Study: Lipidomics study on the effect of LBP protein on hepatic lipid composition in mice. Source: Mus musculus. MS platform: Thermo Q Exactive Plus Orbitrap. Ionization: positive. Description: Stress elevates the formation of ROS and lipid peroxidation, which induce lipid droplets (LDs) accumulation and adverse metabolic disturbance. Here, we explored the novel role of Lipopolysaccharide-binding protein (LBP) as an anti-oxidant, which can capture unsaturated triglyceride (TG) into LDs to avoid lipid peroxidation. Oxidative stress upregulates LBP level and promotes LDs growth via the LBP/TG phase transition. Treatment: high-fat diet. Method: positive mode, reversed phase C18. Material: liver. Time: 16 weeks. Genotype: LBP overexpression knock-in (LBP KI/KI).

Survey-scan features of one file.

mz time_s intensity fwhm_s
239.2016 1197 1.4e5 153
221.1547 1197 1.2e5 167
207.1753 1197 1.2e5 131
285.1551 1197 1.0e5 84
221.1183 1197 9.6e4 46
476.3085 1197 8.6e4 9
370.2966 1197 8.6e4 64
439.2152 1197 7.6e4 10
852.8822 1198 1.1e5 9
523.4750 1199 9.4e4 18
831.7363 1201 6.0e5 151
220.0403 1201 9.9e4 24
887.6880 1201 9.3e4 57
432.3339 1201 8.3e4 12
581.5445 1201 8.1e4 24
374.3282 1202 9.7e4 27
205.1597 1202 8.8e4 22
223.0647 1202 8.5e4 10
853.9045 1202 8.2e4 11
526.4337 1204 3.8e5 165
600.4716 1204 1.4e5 49
408.3703 1204 1.1e5 16
283.1765 1204 9.8e4 29
878.9205 1204 9.5e4 9
272.2595 1204 9.1e4 18
674.5793 1204 8.9e4 29
272.2313 1204 7.7e4 16
301.5485 1205 2.0e5 11
330.3016 1205 1.0e5 50
228.1970 1205 7.4e4 31
573.9025 1205 7.4e4 8
217.1082 1206 5.2e5 188
688.5948 1206 1.1e5 20
275.2787 1206 1.1e5 76
247.1703 1206 1.0e5 14
269.1759 1206 1.0e5 22
1666.5062 1206 7.7e4 29
267.1602 1208 1.0e5 30
470.4088 1208 8.1e4 10
608.5719 1208 8.0e4 12
277.1809 1208 7.6e4 15
436.3442 1208 7.6e4 5
765.5812 1209 3.6e5 145
479.3947 1209 1.3e5 23
230.2489 1209 1.2e5 117
897.8617 1209 1.1e5 16
565.9140 1209 1.1e5 99
253.1444 1209 9.3e4 29
483.4109 1209 8.9e4 29
265.1446 1209 8.7e4 37
453.2308 1209 8.4e4 18
488.3612 1209 7.9e4 23
315.2544 1209 7.5e4 16
385.2959 1209 7.3e4 58
373.2967 1210 9.6e4 38
490.3763 1210 7.7e4 14
865.8040 1212 5.3e5 148
343.2495 1212 1.1e5 12
230.1028 1212 1.1e5 56
331.0037 1212 8.8e4 60
340.2949 1212 8.3e4 12
528.4285 1212 7.9e4 12
891.8185 1213 3.5e5 34
262.0515 1213 3.0e5 131
702.5405 1213 8.6e4 40
381.2186 1213 8.2e4 12
223.9895 1213 7.7e4 20
393.1020 1214 1.5e5 105
401.3434 1214 1.0e5 16
982.8725 1214 9.5e4 14
354.3382 1214 9.4e4 22
378.9795 1214 9.1e4 19
209.0820 1214 8.5e4 40
428.9213 1214 7.3e4 18
243.0205 1216 3.2e5 102
306.9744 1216 9.2e4 18
603.5382 1216 8.9e4 22
569.9085 1216 8.3e4 14
207.1756 1216 8.3e4 26
869.7607 1216 8.0e4 10
863.7893 1216 7.8e4 11
436.1892 1216 7.4e4 10
210.0806 1217 2.1e5 26
420.9907 1217 1.2e5 91
1666.5061 1217 9.2e4 8
223.0975 1217 8.3e4 44
210.1347 1219 2.4e5 78
925.7496 1219 1.1e5 44
485.3617 1219 9.9e4 14
532.8342 1219 9.4e4 16
951.7648 1219 7.3e4 8
900.8048 1220 1.8e6 5
879.7483 1220 1.2e6 14
899.7947 1220 5.6e5 5
847.7625 1220 5.3e5 5
930.8517 1220 5.0e5 5
947.8865 1220 5.0e5 12
928.8329 1220 4.9e5 7
924.8050 1220 4.7e5 10
926.8203 1220 4.6e5 10
922.7914 1220 4.6e5 11
907.7775 1220 4.4e5 14
958.8851 1220 4.4e5 5
801.6977 1220 4.0e5 159
896.7751 1220 3.9e5 11
944.8688 1220 3.6e5 22
877.7333 1220 3.6e5 9
905.7617 1220 3.0e5 15
476.3091 1220 2.1e5 25
432.2826 1220 1.9e5 33
920.7760 1220 1.8e5 11
388.2559 1220 1.8e5 41
917.8336 1220 1.5e5 76
903.7443 1220 1.3e5 14
232.0625 1220 1.2e5 18
1716.5270 1220 1.1e5 11
464.8460 1220 1.0e5 14
889.8048 1220 1.0e5 14
861.7760 1220 7.5e4 7
277.9116 1221 4.5e5 28
520.3357 1221 2.2e5 18
608.3895 1221 1.6e5 23
335.8701 1221 8.8e4 27
899.7510 1223 6.8e5 14
413.2682 1223 2.1e5 112
365.1072 1224 1.2e6 25
873.7355 1224 1.1e6 14
845.7048 1224 6.6e5 15
871.7202 1224 5.7e5 12
901.7645 1224 4.7e5 15
564.3621 1224 1.9e5 17
310.0101 1224 1.4e5 23
218.9211 1224 1.0e5 24
927.7826 1224 8.4e4 11
394.8397 1224 8.4e4 15
345.8992 1225 4.5e5 33
295.9581 1225 4.1e5 28
312.8900 1225 1.9e5 13
308.8600 1225 1.1e5 26
267.9630 1227 1.3e5 55
363.9458 1227 1.2e5 31
314.8869 1227 1.1e5 15
380.8779 1227 8.5e4 25
216.9240 1228 2.8e5 25
433.0953 1228 1.1e5 19
448.8659 1228 9.2e4 29
352.8994 1229 1.3e5 24
431.9340 1229 8.0e4 25
228.2700 1231 1.6e5 36
261.1325 1231 1.2e5 46
392.9959 1231 9.5e4 32
902.8216 1232 1.9e6 6
848.7750 1232 1.6e6 6
904.8358 1232 1.3e6 6
882.7658 1232 1.3e6 6
900.8065 1232 1.3e6 6
872.7760 1232 1.2e6 6
898.7914 1232 7.9e5 6
846.7596 1232 6.0e5 6
908.7821 1232 3.4e5 6
413.8872 1232 3.2e5 31
652.4161 1232 1.0e5 18
740.4698 1232 8.8e4 7
696.4422 1232 8.2e4 19
301.1422 1234 2.2e5 44
488.8758 1234 1.7e5 22
692.8395 1234 1.1e5 20
617.8518 1234 9.7e4 18
305.1588 1235 7.9e4 51
270.9792 1235 7.8e4 29
828.8162 1235 7.4e4 10
232.1169 1236 3.0e5 39
549.8633 1236 2.4e5 22
481.8753 1236 2.3e5 29
420.8873 1236 2.3e5 22
556.8635 1236 1.5e5 21
624.8526 1236 1.2e5 22
362.9281 1238 1.0e6 21
498.9040 1238 9.9e5 18
566.8918 1238 7.1e5 18
702.8682 1238 4.5e5 15
770.8557 1238 3.2e5 14
294.9405 1238 2.8e5 24
838.8436 1238 2.4e5 14
540.8931 1238 1.5e5 18
608.8811 1238 1.4e5 17
685.8393 1238 1.0e5 20
786.8300 1238 8.0e4 7
422.8844 1238 8.0e4 22
430.9162 1239 1.6e6 21
634.8804 1239 4.9e5 15
317.9042 1239 1.6e5 39
472.9050 1239 1.1e5 20
974.8194 1239 1.1e5 14
760.8273 1239 8.3e4 17
650.8543 1239 7.4e4 18
508.8599 1241 2.7e5 22
242.9269 1241 2.5e5 27
436.8732 1241 2.3e5 19
368.8848 1241 2.2e5 22
644.8360 1241 1.8e5 19
340.9334 1241 1.7e5 28
232.9092 1241 1.6e5 25
514.8780 1241 1.5e5 20
476.9091 1241 1.4e5 21
589.8564 1241 1.4e5 20
712.8236 1241 1.3e5 15
572.8494 1241 1.3e5 18
453.8801 1241 1.1e5 25
640.8367 1241 1.1e5 15
582.8659 1241 1.1e5 17
686.8228 1241 9.5e4 13
680.8735 1241 8.9e4 17
780.8115 1241 8.8e4 14
612.8856 1241 8.7e4 20
364.1232 1241 8.0e4 31
907.7763 1242 2.3e6 6
853.7303 1242 2.1e6 6
877.7350 1242 2.0e6 6
898.7896 1242 1.8e6 6
905.7606 1242 1.7e6 6
852.8044 1242 1.6e6 8
855.7449 1242 1.6e6 6
846.7591 1242 1.3e6 8
903.7452 1242 1.2e6 6
923.7485 1242 1.2e6 6
893.7037 1242 1.1e6 6
930.8517 1242 1.1e6 4
869.7044 1242 1.0e6 6
921.7344 1242 9.5e5 6
922.7901 1242 9.5e5 10
924.8041 1242 9.0e5 14
926.8196 1242 8.9e5 10
851.7166 1242 8.2e5 6
871.7175 1242 8.1e5 6
928.8356 1242 7.8e5 10
896.7748 1242 7.7e5 8
824.7743 1242 7.7e5 8
857.7598 1242 7.5e5 6
932.8664 1242 6.9e5 6
919.7187 1242 6.4e5 6
927.7450 1242 6.0e5 7
304.8961 1242 6.0e5 35
424.8990 1242 5.7e5 28
946.8843 1242 5.6e5 4
943.7197 1242 5.3e5 6
960.8995 1242 5.2e5 8
870.7594 1242 5.2e5 11
929.7579 1242 4.9e5 4
867.6885 1242 4.7e5 7
440.8718 1242 4.4e5 23
958.8847 1242 4.3e5 4
931.7759 1242 4.1e5 7
945.7346 1242 3.9e5 7
885.7909 1242 3.8e5 6
944.8708 1242 3.7e5 10
492.8870 1242 3.6e5 25
907.8511 1242 3.4e5 11
822.7586 1242 3.2e5 12
917.7039 1242 3.1e5 4
560.8748 1242 3.0e5 21
920.7746 1242 2.9e5 14
875.7150 1242 2.9e5 4
952.8342 1242 2.8e5 12
300.8969 1242 2.8e5 24
1740.5300 1242 2.7e5 4
372.8838 1242 2.6e5 28
947.7477 1242 2.6e5 12
820.7438 1242 2.3e5 11
956.8688 1242 2.3e5 10
576.8475 1242 2.2e5 21
408.9214 1242 2.2e5 24
844.7434 1242 2.1e5 10
862.7900 1242 2.0e5 11
628.8630 1242 1.9e5 21
504.8614 1242 1.9e5 18
378.9022 1242 1.7e5 22
696.8509 1242 1.5e5 15
544.8967 1242 1.3e5 21
227.9561 1242 1.2e5 24
764.8392 1242 1.2e5 18
575.5068 1242 1.0e5 15
550.8462 1242 9.8e4 24
832.8270 1242 9.1e4 15
236.9083 1242 9.0e4 32
636.5600 1242 8.9e4 24
602.8633 1242 7.8e4 22
534.8755 1242 7.2e4 19
356.9112 1243 3.3e5 36
272.9459 1243 2.6e5 34
446.8900 1243 2.3e5 20
708.8245 1243 9.0e4 15
618.8354 1243 8.1e4 21
638.8182 1243 7.4e4 15
482.8593 1245 8.5e4 29
760.5891 1246 3.7e5 8
786.6050 1246 3.7e5 7
810.6053 1246 3.1e5 8
784.5885 1246 1.8e5 11
783.5776 1246 1.4e5 10
759.5781 1246 1.4e5 11
378.8405 1248 7.9e4 31
310.8525 1250 9.4e4 36
570.8307 1252 8.5e4 27
502.8426 1255 8.9e4 32
430.8561 1255 8.2e4 29
402.9045 1256 8.5e4 60
306.8960 1256 7.5e4 41
434.8550 1260 1.6e5 39
758.5747 1269 3.4e5 11
787.6097 1269 1.2e5 17
758.5747 1274 4.9e5 6
782.5749 1274 3.3e5 6
806.5751 1274 2.1e5 6
439.2156 1294 1.2e5 112
513.8456 1301 5.9e5 6
905.8411 1301 3.5e5 7
930.8537 1301 1.6e5 6
758.5740 1330 1.7e5 6
760.5883 1330 1.3e5 6
782.5738 1330 1.2e5 10
758.5734 1393 2.9e5 7
760.5881 1393 2.7e5 7
782.5733 1393 2.6e5 7
419.3176 1400 1.7e6 6
496.3425 1404 6.6e5 8
758.5736 1404 5.1e5 7
782.5733 1404 4.8e5 7
760.5885 1404 4.6e5 7
806.5736 1404 3.9e5 7
810.6045 1404 3.1e5 7
786.6047 1404 3.0e5 7
895.7188 1404 2.2e5 6
784.5882 1404 2.1e5 7
365.1072 1404 1.1e5 10
758.5728 1427 1.9e6 7
760.5877 1427 1.6e6 8
782.5728 1427 1.4e6 8
786.6041 1427 1.0e6 10
806.5731 1427 9.2e5 10
810.6041 1427 8.6e5 10
784.5874 1427 6.8e5 10
904.8358 1427 4.4e5 8
897.7344 1427 2.6e5 10
895.7186 1427 2.6e5 8
636.5593 1427 1.0e5 10
